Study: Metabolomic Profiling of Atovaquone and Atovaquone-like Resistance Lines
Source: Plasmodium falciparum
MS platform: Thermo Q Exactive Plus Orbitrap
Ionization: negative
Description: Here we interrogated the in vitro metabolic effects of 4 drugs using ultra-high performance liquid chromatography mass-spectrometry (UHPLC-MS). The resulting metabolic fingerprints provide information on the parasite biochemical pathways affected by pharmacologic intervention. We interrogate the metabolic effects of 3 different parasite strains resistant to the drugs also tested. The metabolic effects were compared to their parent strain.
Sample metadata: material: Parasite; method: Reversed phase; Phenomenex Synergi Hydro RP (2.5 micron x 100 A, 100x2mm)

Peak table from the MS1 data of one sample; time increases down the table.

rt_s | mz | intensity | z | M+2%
1071 | 447.298 | 5.2e4 | - | -
1071 | 367.260 | 4.8e4 | - | -
1072 | 400.307 | 6.8e4 | - | -
1072 | 321.153 | 6.1e4 | - | -
1072 | 553.458 | 5.7e4 | - | -
1073 | 458.276 | 6.5e4 | - | -
1073 | 541.349 | 1.1e5 | 1 | -
1073 | 273.182 | 5.0e4 | - | -
1074 | 264.137 | 2.1e5 | 1 | 36
1074 | 458.313 | 9.4e4 | - | -
1074 | 257.187 | 8.7e4 | - | -
1074 | 443.349 | 6.5e4 | - | -
1074 | 399.286 | 5.7e4 | - | -
1074 | 471.344 | 2.7e5 | 1 | -
1074 | 565.459 | 2.6e5 | 1 | -
1074 | 485.287 | 2.5e5 | 1 | -
1074 | 471.308 | 2.4e5 | 1 | -
1074 | 527.443 | 2.2e5 | 1 | -
1074 | 324.179 | 2.0e5 | 1 | -
1074 | 347.168 | 1.6e5 | - | -
1074 | 543.438 | 1.5e5 | 1 | -
1074 | 275.187 | 1.4e5 | - | -
1074 | 402.286 | 1.3e5 | 1 | -
1074 | 466.329 | 1.3e5 | 1 | -
1074 | 388.271 | 1.1e5 | 1 | -
1074 | 255.066 | 7.5e4 | - | -
1074 | 401.302 | 6.7e4 | - | -
1074 | 440.302 | 6.6e4 | - | -
1074 | 541.386 | 6.1e4 | - | -
1074 | 332.244 | 6.0e4 | - | -
1074 | 455.349 | 5.8e4 | - | -
1074 | 332.208 | 5.5e4 | - | -
1074 | 525.391 | 5.2e4 | - | -
1074 | 549.424 | 5.1e4 | - | -
1074 | 275.170 | 4.6e4 | - | -
1075 | 348.201 | 1.7e5 | - | -
1075 | 523.375 | 1.1e5 | 1 | -
1075 | 347.204 | 7.9e4 | - | -
1075 | 327.265 | 5.6e4 | - | -
1075 | 304.193 | 4.8e4 | - | -
1075 | 485.360 | 2.6e5 | 1 | -
1075 | 316.168 | 1.9e5 | 1 | 36
1075 | 279.208 | 1.5e5 | - | -
1075 | 278.153 | 1.2e5 | - | -
1075 | 368.244 | 7.3e4 | - | -
1075 | 543.401 | 6.1e4 | - | -
1075 | 507.269 | 4.8e4 | - | -
1077 | 399.359 | 7.8e4 | - | -
1078 | 286.202 | 1.1e5 | - | -
1078 | 314.161 | 6.0e4 | - | -
1078 | 250.181 | 1.8e5 | 1 | -
1078 | 261.171 | 1.4e5 | - | -
1078 | 471.380 | 1.0e5 | 1 | -
1078 | 253.144 | 1.0e5 | - | -
1078 | 319.203 | 7.4e4 | 1 | -
1078 | 473.323 | 6.3e4 | - | -
1078 | 305.148 | 5.8e4 | - | -
1078 | 307.164 | 4.9e4 | - | -
1079 | 453.443 | 1.5e5 | 1 | -
1079 | 459.308 | 1.3e5 | 1 | -
1079 | 387.323 | 9.0e4 | - | -
1079 | 459.344 | 8.5e4 | - | -
1079 | 299.234 | 8.0e4 | - | -
1080 | 484.303 | 5.9e4 | - | -
1080 | 287.197 | 1.7e5 | - | -
1080 | 342.265 | 1.1e5 | - | -
1080 | 376.271 | 9.9e4 | 1 | -
1080 | 525.427 | 8.3e4 | - | -
1080 | 517.422 | 6.2e4 | - | -
1080 | 310.166 | 5.1e4 | - | -
1080 | 442.329 | 4.5e4 | - | -
1080 | 440.313 | 4.5e4 | - | -
1081 | 316.213 | 3.0e5 | 1 | 9
1081 | 501.427 | 2.5e5 | 1 | -
1081 | 297.182 | 2.4e5 | 1 | -
1081 | 252.137 | 2.0e5 | - | -
1081 | 377.294 | 9.5e4 | - | -
1081 | 334.179 | 6.8e4 | - | -
1081 | 331.224 | 5.8e4 | - | -
1081 | 254.135 | 5.7e4 | - | -
1081 | 276.137 | 5.3e4 | - | -
1081 | 445.329 | 4.6e4 | - | -
1081 | 318.192 | 1.1e5 | - | -
1081 | 303.192 | 8.5e4 | - | -
1081 | 281.176 | 7.6e4 | - | -
1082 | 485.340 | 1.6e5 | 1 | -
1082 | 638.512 | 6.9e4 | 1 | -
1082 | 480.344 | 6.6e4 | - | -
1082 | 491.311 | 5.7e4 | - | -
1083 | 434.303 | 3.0e5 | 1 | -
1083 | 457.328 | 3.0e5 | 1 | -
1083 | 328.177 | 2.3e5 | 1 | 29
1083 | 390.151 | 2.2e5 | 1 | -
1083 | 540.365 | 1.7e5 | 1 | -
1083 | 256.228 | 1.5e5 | - | -
1083 | 486.326 | 1.3e5 | - | -
1083 | 568.469 | 1.3e5 | 1 | -
1083 | 452.313 | 1.3e5 | - | -
1083 | 513.354 | 1.0e5 | - | -
1083 | 552.401 | 9.0e4 | 1 | -
1083 | 580.433 | 8.3e4 | 1 | -
1083 | 454.328 | 7.5e4 | - | -
1083 | 400.234 | 7.3e4 | - | -
1083 | 389.230 | 5.9e4 | - | -
1083 | 332.176 | 5.7e4 | - | -
1083 | 510.354 | 5.4e4 | - | -
1083 | 477.295 | 5.3e4 | - | -
1083 | 584.464 | 5.0e4 | - | -
1083 | 486.318 | 4.8e4 | - | -
1083 | 507.344 | 3.0e5 | 1 | -
1083 | 511.411 | 2.1e5 | 1 | -
1083 | 449.303 | 1.7e5 | 1 | 58
1083 | 497.323 | 1.6e5 | 1 | -
1083 | 333.173 | 1.5e5 | - | -
1083 | 490.290 | 1.3e5 | 1 | -
1083 | 539.334 | 1.2e5 | 1 | -
1083 | 509.323 | 1.1e5 | - | -
1083 | 491.274 | 1.0e5 | - | -
1083 | 555.329 | 7.0e4 | - | -
1083 | 543.365 | 6.4e4 | - | -
1083 | 529.349 | 5.7e4 | - | -
1084 | 557.282 | 1.3e5 | 1 | -
1084 | 408.237 | 9.2e4 | - | -
1084 | 483.307 | 9.0e4 | - | -
1084 | 495.308 | 7.2e4 | - | -
1084 | 508.339 | 7.0e4 | - | -
1084 | 470.323 | 2.3e5 | 1 | -
1084 | 284.150 | 1.9e5 | 1 | -
1084 | 973.547 | 1.8e5 | 1 | 16
1084 | 510.391 | 1.0e5 | 1 | -
1084 | 413.266 | 1.0e5 | - | -
1084 | 482.360 | 9.4e4 | 1 | -
1084 | 525.373 | 8.8e4 | - | -
1084 | 290.158 | 8.5e4 | - | -
1084 | 542.381 | 8.1e4 | 1 | -
1084 | 465.297 | 8.0e4 | - | -
1085 | 495.344 | 2.9e5 | 1 | -
1085 | 284.103 | 2.9e5 | 1 | 32
1085 | 385.271 | 2.6e5 | 1 | -
1085 | 523.339 | 2.5e5 | 1 | -
1085 | 322.133 | 2.2e5 | 1 | -
1085 | 262.121 | 2.1e5 | 1 | 34
1085 | 294.132 | 1.7e5 | 1 | -
1085 | 436.318 | 1.7e5 | 1 | -
1085 | 436.220 | 1.6e5 | - | -
1085 | 511.339 | 1.4e5 | - | -
1085 | 493.328 | 1.4e5 | - | -
1085 | 266.140 | 1.1e5 | - | -
1085 | 311.122 | 9.6e4 | - | -
1085 | 761.617 | 9.6e4 | 1 | -
1085 | 484.339 | 9.0e4 | - | -
1085 | 399.250 | 8.1e4 | - | -
1085 | 481.292 | 7.6e4 | 1 | -
1085 | 582.448 | 7.6e4 | - | -
1085 | 498.363 | 7.6e4 | - | -
1085 | 324.122 | 7.1e4 | - | -
1085 | 336.179 | 7.1e4 | - | -
1085 | 498.355 | 6.3e4 | - | -
1085 | 366.140 | 6.0e4 | - | -
1085 | 499.302 | 5.7e4 | - | -
1085 | 425.266 | 5.0e4 | - | -
1085 | 527.370 | 1.8e5 | 1 | -
1085 | 512.370 | 1.3e5 | 1 | -
1085 | 439.282 | 8.3e4 | - | -
1085 | 537.354 | 6.8e4 | - | -
1085 | 352.286 | 6.2e4 | - | -
1085 | 533.237 | 6.0e4 | - | -
1085 | 395.219 | 5.4e4 | - | -
1086 | 526.386 | 1.3e5 | 1 | -
1086 | 521.323 | 7.9e4 | - | -
1086 | 507.305 | 7.6e4 | - | -
1087 | 538.349 | 1.0e5 | 1 | -
1087 | 538.386 | 9.5e4 | - | -
1087 | 427.281 | 6.3e4 | - | -
1087 | 553.349 | 5.2e4 | - | -
1087 | 497.360 | 2.9e5 | - | -
1087 | 272.150 | 2.3e5 | 1 | -
1087 | 267.171 | 1.0e5 | - | -
1087 | 507.269 | 7.3e4 | - | -
1087 | 302.233 | 6.6e4 | - | -
1087 | 500.334 | 6.1e4 | - | -
1088 | 449.264 | 5.9e4 | - | -
1088 | 594.449 | 4.9e4 | - | -
1088 | 260.150 | 1.5e5 | - | -
1088 | 250.158 | 1.0e5 | - | -
1088 | 282.135 | 9.2e4 | - | -
1088 | 468.344 | 8.3e4 | - | -
1089 | 524.370 | 2.7e5 | - | -
1089 | 367.297 | 2.2e5 | 1 | -
1089 | 566.454 | 1.6e5 | 1 | -
1089 | 574.386 | 9.5e4 | 1 | -
1089 | 508.375 | 8.9e4 | - | -
1089 | 481.309 | 6.3e4 | - | -
1089 | 633.496 | 5.5e4 | - | -
1090 | 455.349 | 2.2e5 | 1 | -
1090 | 522.355 | 2.1e5 | 1 | -
1090 | 252.124 | 1.1e5 | - | -
1090 | 302.178 | 7.0e4 | - | -
1090 | 539.370 | 6.9e4 | - | -
1090 | 521.360 | 6.4e4 | - | -
